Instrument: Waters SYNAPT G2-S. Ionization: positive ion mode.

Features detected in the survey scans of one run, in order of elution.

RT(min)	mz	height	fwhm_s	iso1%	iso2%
11.24	215.103	2.3e2	18	-	-
11.27	117.953	5.0e2	14	-	-
11.27	237.183	4.4e2	24	-	-
11.27	181.154	4.3e2	51	-	-
11.27	265.250	3.9e2	16	-	-
11.27	381.181	3.8e2	32	-	-
11.33	113.052	5.9e2	20	-	-
11.33	251.089	3.6e2	45	-	-
11.33	145.948	2.1e2	13	-	-
11.36	146.974	5.5e2	22	-	-
11.36	119.079	4.7e2	25	-	-
11.36	221.186	3.2e2	49	-	-
11.36	145.094	2.0e2	11	-	-
11.39	436.352	5.4e2	43	-	-
11.39	219.207	4.5e2	14	-	-
11.39	281.102	4.4e2	16	-	-
11.39	152.997	4.0e2	31	-	-
11.39	335.220	3.7e2	54	-	-
11.39	321.317	3.2e2	23	-	-
11.42	428.380	5.3e2	9	-	-
11.42	95.078	5.0e2	28	-	-
11.42	291.193	4.5e2	41	-	-
11.42	223.166	3.3e2	18	-	-
11.42	415.140	3.3e2	31	-	-
11.42	257.132	1.9e2	14	-	-
11.44	87.997	6.1e2	35	-	-
11.44	321.207	4.6e2	24	-	-
11.44	325.199	4.5e2	7	-	-
11.44	509.246	3.3e2	9	-	-
11.44	437.244	2.4e2	14	-	-
11.47	295.188	5.9e2	14	-	-
11.47	135.074	3.0e2	43	-	-
11.47	271.205	2.5e2	20	-	-
11.51	259.165	4.3e2	10	-	-
11.51	507.226	4.0e2	21	-	-
11.51	505.198	3.1e2	16	-	-
11.51	133.924	1.9e2	14	-	-
11.56	790.622	4.0e2	19	-	-
11.56	269.190	3.2e2	29	-	-
11.56	140.955	3.1e2	21	-	-
